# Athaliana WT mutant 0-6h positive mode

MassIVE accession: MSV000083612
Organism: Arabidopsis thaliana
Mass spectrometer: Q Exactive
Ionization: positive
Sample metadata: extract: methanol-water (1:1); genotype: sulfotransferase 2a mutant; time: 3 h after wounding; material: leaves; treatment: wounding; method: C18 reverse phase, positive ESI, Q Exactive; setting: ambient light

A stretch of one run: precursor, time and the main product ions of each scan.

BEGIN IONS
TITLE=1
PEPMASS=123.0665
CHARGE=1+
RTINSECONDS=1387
82.0531 100
123.0666 86
81.0453 33
54.0345 24
96.0560 18
82.0656 15
82.0405 14
96.0642 14
95.0608 13
82.0487 13
END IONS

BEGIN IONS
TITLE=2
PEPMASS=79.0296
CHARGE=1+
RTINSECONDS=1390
52.0189 100
79.0297 11
53.0029 3
66.0345 1
END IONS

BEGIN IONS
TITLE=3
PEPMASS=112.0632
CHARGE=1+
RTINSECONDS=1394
89.0025 100
79.9972 15
98.0077 14
59.9309 10
100.9570 4
86.9416 3
99.9493 3
70.0657 3
70.9920 2
76.9335 2
END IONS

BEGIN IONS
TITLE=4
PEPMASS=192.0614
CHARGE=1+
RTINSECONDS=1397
128.0193 100
100.0247 34
86.9932 32
68.9527 29
68.9827 23
105.0035 22
151.0352 19
82.0143 17
110.0089 15
146.0297 13
END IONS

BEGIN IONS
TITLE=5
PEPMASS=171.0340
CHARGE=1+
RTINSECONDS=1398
97.0080 100
148.0184 50
78.9976 44
120.0237 37
130.0080 36
68.9527 25
60.9871 18
88.9530 7
72.0450 7
102.0133 6
END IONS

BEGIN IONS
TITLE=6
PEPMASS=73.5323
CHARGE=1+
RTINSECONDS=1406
56.0501 100
57.0341 3
57.0580 1
END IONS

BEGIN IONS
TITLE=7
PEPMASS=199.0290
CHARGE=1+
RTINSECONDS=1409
125.0027 100
97.0080 69
106.9923 68
78.9976 62
158.0028 50
176.0134 18
63.0028 8
74.0970 7
60.9871 7
148.0184 5
END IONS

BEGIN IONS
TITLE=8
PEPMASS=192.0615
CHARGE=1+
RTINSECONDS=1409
128.0194 100
100.0247 41
105.0036 30
86.9932 27
146.0298 18
151.0352 15
68.9827 14
118.0351 12
82.0143 12
68.9433 12
END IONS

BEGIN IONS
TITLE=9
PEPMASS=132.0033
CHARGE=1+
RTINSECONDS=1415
122.0195 100
99.0037 68
97.0080 40
78.9976 20
61.0113 15
60.9871 14
88.0048 11
89.0025 9
56.9655 8
115.9644 7
END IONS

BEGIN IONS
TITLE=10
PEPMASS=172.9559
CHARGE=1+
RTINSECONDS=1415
122.0194 100
150.0142 89
99.0037 46
132.0036 24
80.9932 13
60.9871 11
78.9976 9
104.0090 7
97.0080 7
90.9037 5
END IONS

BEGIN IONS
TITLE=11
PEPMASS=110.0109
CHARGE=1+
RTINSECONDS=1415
87.0046 100
77.9994 86
72.9377 23
90.9482 7
96.0097 2
55.9351 2
99.9483 2
68.9942 2
97.9329 1
END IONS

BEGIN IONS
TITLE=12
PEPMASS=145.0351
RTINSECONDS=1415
122.0195 100
60.9871 27
78.9976 20
97.0080 13
121.9664 6
62.9297 5
104.0089 5
145.0352 3
99.0037 3
80.9932 2
END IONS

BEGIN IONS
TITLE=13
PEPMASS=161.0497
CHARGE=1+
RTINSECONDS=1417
138.0341 100
161.0501 17
97.0080 11
120.0237 9
78.9976 6
134.0713 5
120.0558 4
60.9871 4
121.0638 4
56.9655 2
END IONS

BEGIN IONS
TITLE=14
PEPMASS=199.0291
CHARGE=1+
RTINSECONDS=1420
125.0027 100
97.0080 78
106.9923 45
78.9976 43
158.0029 40
176.0134 20
74.0970 11
148.0184 6
60.9871 5
120.0238 4
END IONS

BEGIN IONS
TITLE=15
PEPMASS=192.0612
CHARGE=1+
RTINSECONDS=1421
128.0194 100
100.0247 43
105.0036 36
86.9932 28
68.9827 19
146.0298 18
151.0352 14
82.0144 13
118.0351 9
68.9433 9
END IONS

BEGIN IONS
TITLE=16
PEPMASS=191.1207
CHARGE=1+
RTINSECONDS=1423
140.0298 100
168.0247 58
113.9639 48
116.9664 40
167.9770 35
105.9633 35
72.9377 29
139.9821 27
150.0141 23
80.9456 22
END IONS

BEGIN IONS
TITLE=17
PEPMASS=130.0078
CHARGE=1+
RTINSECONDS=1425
97.0080 100
78.9976 25
120.0238 22
60.9871 12
84.0814 3
85.0074 3
82.0531 3
87.0045 2
67.9355 2
126.9720 2
END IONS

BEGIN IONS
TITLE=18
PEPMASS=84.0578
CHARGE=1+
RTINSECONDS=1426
56.0502 100
84.0561 79
67.0297 4
57.0536 4
END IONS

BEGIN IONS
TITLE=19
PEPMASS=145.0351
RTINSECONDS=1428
122.0194 100
60.9871 23
78.9976 23
97.0080 10
104.0090 4
145.0352 4
62.9297 3
121.9662 3
99.0037 2
80.9931 2
END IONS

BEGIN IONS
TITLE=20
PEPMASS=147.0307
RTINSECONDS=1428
124.0151 100
97.0080 18
78.9975 11
60.9871 11
142.0255 9
147.0308 8
123.9645 4
64.9278 4
122.0194 4
99.0036 3
END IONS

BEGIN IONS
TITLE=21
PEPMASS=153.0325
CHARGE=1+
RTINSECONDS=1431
70.9424 100
111.9686 48
130.0169 25
88.9528 24
89.0024 23
129.9790 22
102.0222 19
107.0012 18
88.9907 10
89.0133 6
END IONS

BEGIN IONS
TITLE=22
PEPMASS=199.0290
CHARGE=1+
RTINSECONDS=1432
125.0027 100
97.0080 79
106.9923 45
78.9976 36
158.0028 35
74.0970 20
176.0134 20
60.9871 5
100.0761 4
148.0183 4
END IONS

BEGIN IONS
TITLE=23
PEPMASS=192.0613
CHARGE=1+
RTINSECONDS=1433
128.0194 100
100.0247 38
105.0036 31
86.9932 30
68.9827 20
82.0143 16
146.0298 15
110.0089 10
118.0351 10
151.0352 9
END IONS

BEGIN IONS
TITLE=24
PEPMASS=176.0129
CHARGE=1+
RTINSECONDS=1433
97.0080 100
125.0027 88
106.9922 33
78.9976 29
158.0028 28
176.0133 16
138.0341 12
166.0290 11
148.0185 10
120.0237 8
END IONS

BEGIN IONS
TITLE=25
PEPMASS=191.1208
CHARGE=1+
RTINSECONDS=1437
116.9664 100
140.0298 92
113.9639 69
167.9770 66
80.9456 62
168.0247 60
105.9633 59
139.9821 47
72.9377 45
131.9743 30
END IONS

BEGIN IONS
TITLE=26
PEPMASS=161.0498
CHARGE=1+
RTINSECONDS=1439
138.0341 100
161.0502 17
97.0080 10
120.0237 7
134.0713 6
78.9975 5
60.9871 5
121.0636 4
120.0558 4
156.0247 3
END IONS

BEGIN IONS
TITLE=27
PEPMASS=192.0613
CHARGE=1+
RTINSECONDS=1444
128.0194 100
100.0247 41
105.0036 35
86.9932 31
146.0297 17
68.9827 16
82.0143 14
151.0353 11
110.0089 11
118.0351 10
END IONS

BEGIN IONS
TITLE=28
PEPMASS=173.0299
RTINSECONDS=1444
122.0194 100
150.0141 91
99.0036 47
132.0036 21
80.9932 10
78.9976 9
60.9871 9
97.0080 8
104.0089 6
90.9037 5
END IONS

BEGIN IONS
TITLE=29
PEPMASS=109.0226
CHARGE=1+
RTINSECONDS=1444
86.0069 100
77.0017 44
70.9424 13
88.9528 6
67.0549 4
74.9982 4
106.9632 4
68.0500 4
82.0657 3
95.0121 3
END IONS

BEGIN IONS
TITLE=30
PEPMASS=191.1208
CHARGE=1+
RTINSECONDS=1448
116.9664 100
167.9770 81
140.0297 76
80.9456 71
113.9639 65
105.9633 64
139.9821 64
72.9378 43
168.0246 41
98.9560 20
END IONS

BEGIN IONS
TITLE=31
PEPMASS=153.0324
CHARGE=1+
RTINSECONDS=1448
70.9424 100
111.9686 48
130.0169 33
102.0222 26
88.9528 24
107.0011 22
129.9790 21
88.9907 16
89.0023 10
120.0326 8
END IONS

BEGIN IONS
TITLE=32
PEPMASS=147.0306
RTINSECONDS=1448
124.0151 100
97.0080 20
78.9976 13
142.0254 11
60.9871 8
147.0308 6
122.0193 6
123.9646 5
99.0037 3
56.0583 3
END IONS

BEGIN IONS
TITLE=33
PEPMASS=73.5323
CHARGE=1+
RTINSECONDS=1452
56.0502 100
57.0341 11
50.7853 3
59.7501 3
END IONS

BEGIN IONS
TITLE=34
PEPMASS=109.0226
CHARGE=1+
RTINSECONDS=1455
86.0069 100
77.0017 51
70.9424 13
67.0549 8
88.9528 7
106.9632 4
68.0501 4
81.0704 4
82.0657 3
74.9982 3
END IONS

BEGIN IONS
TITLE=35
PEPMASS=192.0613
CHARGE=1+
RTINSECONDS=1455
128.0194 100
100.0248 43
105.0036 32
86.9932 26
68.9827 18
146.0297 16
82.0144 11
118.0351 10
110.0089 9
123.9644 6
END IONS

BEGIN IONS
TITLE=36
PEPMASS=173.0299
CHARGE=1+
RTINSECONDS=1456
122.0194 100
150.0142 88
99.0037 45
132.0037 21
80.9932 13
60.9871 11
78.9976 10
104.0089 9
90.9037 8
97.0080 7
END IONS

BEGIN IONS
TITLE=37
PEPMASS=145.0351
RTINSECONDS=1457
122.0195 100
60.9871 22
78.9976 18
97.0080 15
104.0090 4
99.0037 3
145.0352 2
80.9933 2
62.9297 2
93.0371 2
END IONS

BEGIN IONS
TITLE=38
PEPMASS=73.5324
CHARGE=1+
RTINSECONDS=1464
56.0501 100
57.0342 9
71.0297 8
52.7627 5
63.8496 5
62.6305 4
57.9172 4
52.7153 4
54.3945 4
END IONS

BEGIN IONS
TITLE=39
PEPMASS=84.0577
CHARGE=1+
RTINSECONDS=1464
84.0561 100
56.0501 63
67.0297 2
END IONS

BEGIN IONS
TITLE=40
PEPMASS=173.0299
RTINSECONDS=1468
122.0194 100
150.0142 83
99.0037 52
132.0037 19
97.0080 14
90.9037 12
78.9976 10
80.9932 8
60.9871 8
149.9404 7
END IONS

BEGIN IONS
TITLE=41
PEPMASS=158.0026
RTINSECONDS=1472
97.0080 100
125.0027 79
78.9976 30
106.9923 25
56.9654 4
60.9871 4
112.1123 3
70.0657 2
111.9686 2
63.0027 2
END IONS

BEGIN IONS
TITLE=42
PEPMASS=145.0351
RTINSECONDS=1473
122.0194 100
60.9871 23
78.9976 21
97.0080 19
75.0266 4
62.9297 3
99.0037 3
104.0090 3
93.0371 2
121.9662 2
END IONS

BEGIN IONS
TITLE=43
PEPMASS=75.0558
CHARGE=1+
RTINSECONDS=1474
75.0559 100
58.0294 41
57.0454 24
56.9654 8
57.0535 8
58.0532 2
56.8205 1
54.6632 1
56.7714 1
61.3076 1
END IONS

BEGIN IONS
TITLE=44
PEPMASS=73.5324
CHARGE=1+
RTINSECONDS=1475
56.0501 100
57.0341 12
71.0297 9
59.2770 4
70.8335 4
58.6014 4
END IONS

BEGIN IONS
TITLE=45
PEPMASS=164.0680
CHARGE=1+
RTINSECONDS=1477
100.0248 100
118.0351 29
82.0143 12
82.9968 9
55.0549 6
164.0704 6
105.0371 5
91.0547 5
123.0404 5
64.9863 5
END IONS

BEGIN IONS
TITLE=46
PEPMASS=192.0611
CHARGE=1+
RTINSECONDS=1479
128.0194 100
100.0247 44
105.0036 35
86.9932 31
146.0297 16
68.9827 15
169.0345 13
118.0350 13
82.0143 12
123.9646 7
END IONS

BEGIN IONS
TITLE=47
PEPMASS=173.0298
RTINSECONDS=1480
122.0194 100
150.0142 81
99.0037 48
132.0036 17
90.9037 16
97.0080 10
149.9404 9
60.9871 8
78.9976 8
80.9932 8
END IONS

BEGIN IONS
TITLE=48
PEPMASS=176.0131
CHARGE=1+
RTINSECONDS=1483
125.0027 100
97.0080 95
78.9976 38
106.9922 36
158.0028 28
176.0134 15
60.9871 7
81.0010 7
120.0237 3
148.0186 3
END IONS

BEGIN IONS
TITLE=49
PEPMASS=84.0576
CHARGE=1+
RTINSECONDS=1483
84.0561 100
56.0501 61
67.0297 2
53.0029 2
END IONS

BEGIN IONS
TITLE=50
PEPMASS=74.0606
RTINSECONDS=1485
74.0606 100
56.0502 31
57.0342 4
57.0705 1
57.0579 1
END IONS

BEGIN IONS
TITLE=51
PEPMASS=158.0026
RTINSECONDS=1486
97.0080 100
125.0027 78
78.9976 30
106.9923 26
111.9687 6
60.9871 5
56.9655 4
54.9475 3
112.1122 3
129.9789 3
END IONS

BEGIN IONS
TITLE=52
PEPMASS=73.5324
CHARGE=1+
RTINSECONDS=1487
56.0501 100
56.0583 18
57.0342 12
71.0297 10
61.2265 7
56.8286 6
END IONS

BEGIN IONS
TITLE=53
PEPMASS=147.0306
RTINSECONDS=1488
124.0151 100
97.0080 20
78.9975 12
60.9871 11
142.0254 11
120.0558 7
56.0582 5
122.0194 4
64.9279 4
61.0112 4
END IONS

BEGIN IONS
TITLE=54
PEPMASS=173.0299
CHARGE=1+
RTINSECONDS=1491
122.0194 100
150.0141 85
99.0036 47
90.9037 19
132.0036 19
97.0079 14
149.9403 9
78.9976 9
80.9932 7
60.9871 6
END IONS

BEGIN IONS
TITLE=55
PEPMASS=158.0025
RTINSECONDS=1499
97.0080 100
125.0026 84
78.9975 31
106.9922 26
111.9686 11
70.9424 5
129.9789 4
54.9475 4
60.9870 4
56.9654 3
END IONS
